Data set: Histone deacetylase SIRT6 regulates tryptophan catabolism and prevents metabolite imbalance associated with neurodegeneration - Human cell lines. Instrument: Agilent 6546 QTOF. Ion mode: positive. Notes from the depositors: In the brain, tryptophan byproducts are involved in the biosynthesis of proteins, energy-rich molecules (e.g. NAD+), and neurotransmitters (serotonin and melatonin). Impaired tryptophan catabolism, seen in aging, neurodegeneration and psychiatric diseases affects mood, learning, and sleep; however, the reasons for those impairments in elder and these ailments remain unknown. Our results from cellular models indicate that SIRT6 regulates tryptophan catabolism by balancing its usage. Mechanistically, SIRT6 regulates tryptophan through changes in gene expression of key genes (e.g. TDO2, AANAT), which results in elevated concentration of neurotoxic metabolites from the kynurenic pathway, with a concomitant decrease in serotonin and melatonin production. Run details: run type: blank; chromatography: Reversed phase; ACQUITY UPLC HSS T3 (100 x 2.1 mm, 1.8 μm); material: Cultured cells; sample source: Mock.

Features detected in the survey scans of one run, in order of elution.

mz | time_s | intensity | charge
399.307 | 376 | 1.3e4 | -
181.083 | 378 | 1.7e4 | -
144.174 | 378 | 1.1e4 | -
74.530 | 379 | 2.0e4 | -
199.057 | 379 | 1.2e4 | -
167.012 | 380 | 6.1e4 | -
221.164 | 381 | 1.1e4 | -
113.059 | 383 | 1.8e4 | -
178.133 | 384 | 1.5e4 | -
128.070 | 385 | 6.8e4 | 1
168.063 | 385 | 4.1e4 | -
113.031 | 385 | 1.6e4 | -
241.026 | 386 | 2.1e4 | -
133.544 | 386 | 1.1e4 | -
225.054 | 386 | 9.2e3 | -
83.517 | 388 | 1.3e4 | -
576.910 | 388 | 1.0e4 | -
188.070 | 389 | 2.6e4 | 1
345.151 | 389 | 1.9e4 | 1
197.089 | 389 | 1.7e4 | -
227.236 | 390 | 1.1e4 | -
94.045 | 390 | 1.1e4 | -
227.175 | 391 | 5.3e4 | -
249.157 | 391 | 3.8e4 | -
231.170 | 391 | 3.4e4 | -
245.099 | 391 | 2.0e4 | -
152.047 | 391 | 1.4e4 | -
261.143 | 393 | 1.3e4 | -
102.091 | 394 | 4.7e4 | -
231.120 | 394 | 1.7e4 | -
209.137 | 394 | 1.1e4 | -
309.471 | 395 | 1.9e4 | -
367.127 | 399 | 6.4e4 | 1
141.090 | 399 | 1.2e4 | -
328.232 | 399 | 1.0e4 | -
239.148 | 400 | 1.7e4 | -
261.130 | 401 | 3.4e4 | 1
209.126 | 401 | 9.4e3 | -
360.222 | 403 | 1.6e4 | -
256.175 | 403 | 1.3e4 | 1
365.177 | 403 | 1.3e4 | -
222.148 | 403 | 1.2e4 | -
249.157 | 403 | 1.1e4 | -
185.078 | 404 | 3.5e4 | -
88.509 | 404 | 3.1e4 | -
155.154 | 404 | 2.8e4 | -
199.029 | 404 | 2.3e4 | -
201.109 | 404 | 1.7e4 | -
386.275 | 404 | 1.6e4 | -
199.144 | 404 | 1.4e4 | -
451.121 | 404 | 1.1e4 | -
379.193 | 405 | 1.3e4 | -
578.913 | 406 | 3.7e4 | 1
130.086 | 408 | 2.2e4 | -
225.109 | 408 | 2.2e4 | 1
158.081 | 408 | 1.2e4 | -
710.220 | 408 | 1.1e4 | -
314.180 | 409 | 5.5e4 | 1
275.048 | 409 | 4.8e4 | -
254.147 | 409 | 3.0e4 | -
124.073 | 409 | 2.9e4 | -
371.225 | 409 | 1.7e4 | -
710.075 | 409 | 1.6e4 | -
214.155 | 409 | 1.5e4 | -
297.153 | 409 | 1.4e4 | -
828.089 | 409 | 1.1e4 | -
709.935 | 409 | 1.1e4 | -
709.791 | 409 | 1.1e4 | -
141.091 | 411 | 1.1e4 | -
213.109 | 411 | 9.1e3 | -
253.164 | 413 | 4.9e4 | 1
270.191 | 413 | 4.6e4 | 1
181.084 | 413 | 9.9e3 | -
706.081 | 414 | 1.4e4 | -
378.259 | 415 | 1.6e4 | -
863.460 | 415 | 1.1e4 | -
706.225 | 415 | 1.1e4 | -
705.938 | 415 | 1.0e4 | -
823.762 | 415 | 1.0e4 | -
863.314 | 415 | 9.8e3 | -
823.593 | 415 | 9.4e3 | -
863.891 | 417 | 3.1e4 | 1
864.034 | 417 | 2.9e4 | 1
864.176 | 417 | 2.8e4 | 1
863.747 | 417 | 2.5e4 | 1
389.178 | 417 | 2.4e4 | -
863.603 | 417 | 2.0e4 | 1
864.462 | 417 | 1.5e4 | -
756.156 | 417 | 1.4e4 | 2
179.068 | 417 | 1.3e4 | -
755.780 | 417 | 9.8e3 | 2
755.904 | 417 | 9.4e3 | 2
157.084 | 417 | 9.2e3 | -
864.320 | 418 | 2.2e4 | 1
756.031 | 418 | 1.4e4 | 2
333.115 | 418 | 1.1e4 | -
328.159 | 418 | 9.4e3 | -
235.082 | 418 | 9.0e3 | -
866.322 | 419 | 2.5e4 | -
865.462 | 419 | 1.5e4 | -
865.893 | 420 | 3.0e4 | 1
866.038 | 420 | 2.5e4 | -
866.464 | 420 | 2.3e4 | -
131.170 | 420 | 1.7e4 | -
869.029 | 420 | 1.7e4 | -
868.885 | 420 | 1.1e4 | -
183.077 | 422 | 6.5e4 | -
372.258 | 422 | 1.9e4 | -
404.248 | 422 | 1.6e4 | -
495.147 | 422 | 1.5e4 | -
423.219 | 422 | 1.3e4 | -
409.203 | 422 | 1.3e4 | -
243.120 | 422 | 1.0e4 | -
418.264 | 422 | 9.4e3 | -
869.174 | 423 | 2.4e4 | -
869.462 | 424 | 6.2e4 | -
869.317 | 424 | 3.3e4 | -
125.059 | 424 | 1.5e4 | -
761.031 | 424 | 1.4e4 | -
257.147 | 425 | 4.4e4 | 1
761.406 | 425 | 2.2e4 | -
761.532 | 425 | 2.2e4 | -
761.157 | 425 | 2.0e4 | 2
761.281 | 425 | 1.9e4 | 2
174.112 | 425 | 1.6e4 | -
196.094 | 425 | 1.6e4 | -
877.595 | 425 | 9.9e3 | -
182.115 | 427 | 2.5e4 | -
192.174 | 427 | 2.3e4 | -
202.180 | 427 | 2.2e4 | -
160.133 | 427 | 2.0e4 | -
187.094 | 427 | 1.7e4 | -
761.907 | 427 | 9.3e3 | -
201.123 | 428 | 2.9e4 | -
874.178 | 428 | 1.0e4 | -
358.206 | 429 | 5.3e4 | 1
363.162 | 429 | 4.7e4 | -
275.146 | 429 | 3.3e4 | -
270.190 | 429 | 2.8e4 | -
253.164 | 429 | 1.5e4 | -
169.084 | 429 | 1.3e4 | -
873.754 | 429 | 1.0e4 | 1
873.610 | 429 | 9.3e3 | -
874.041 | 429 | 9.1e3 | -
296.244 | 430 | 2.7e4 | -
320.206 | 430 | 2.1e4 | -
151.073 | 430 | 1.6e4 | -
129.091 | 430 | 1.4e4 | -
400.291 | 430 | 1.1e4 | -
283.212 | 432 | 7.5e4 | 1
289.125 | 432 | 2.8e4 | -
284.170 | 432 | 1.9e4 | -
190.107 | 432 | 1.8e4 | -
382.280 | 432 | 9.4e3 | -
433.203 | 433 | 5.0e4 | 1
118.094 | 433 | 3.6e4 | -
428.248 | 433 | 2.0e4 | -
462.290 | 433 | 1.2e4 | -
467.245 | 433 | 1.1e4 | -
319.172 | 434 | 5.9e4 | 1
59.049 | 434 | 5.6e4 | -
117.091 | 434 | 5.4e4 | -
314.217 | 434 | 5.0e4 | 1
297.190 | 434 | 2.3e4 | -
187.073 | 434 | 2.1e4 | -
448.274 | 434 | 1.7e4 | 1
453.229 | 434 | 1.2e4 | -
131.106 | 435 | 6.0e4 | -
246.169 | 435 | 1.5e4 | -
279.218 | 435 | 1.3e4 | -
257.099 | 435 | 1.1e4 | -
213.110 | 435 | 9.9e3 | -
205.090 | 437 | 7.3e4 | 2
416.284 | 437 | 2.9e4 | -
360.169 | 437 | 2.9e4 | -
223.094 | 437 | 2.8e4 | -
213.076 | 437 | 1.6e4 | -
461.196 | 437 | 1.3e4 | -
455.179 | 437 | 1.2e4 | -
218.138 | 437 | 1.1e4 | -
182.081 | 437 | 9.9e3 | -
245.185 | 438 | 2.9e4 | -
183.101 | 438 | 2.0e4 | -
372.185 | 438 | 9.7e3 | -
261.159 | 439 | 3.1e4 | 1
245.136 | 439 | 1.9e4 | -
217.154 | 439 | 1.3e4 | -
232.165 | 440 | 1.7e4 | -
377.141 | 440 | 9.1e3 | -
102.034 | 442 | 2.5e4 | -
122.089 | 442 | 1.3e4 | -
402.232 | 443 | 4.6e4 | 1
90.008 | 443 | 3.9e4 | -
407.188 | 443 | 3.5e4 | 1
272.185 | 443 | 2.2e4 | -
492.300 | 443 | 1.3e4 | -
506.316 | 443 | 1.0e4 | -
511.271 | 443 | 1.0e4 | -
472.274 | 444 | 5.2e4 | 1
365.015 | 444 | 4.7e4 | -
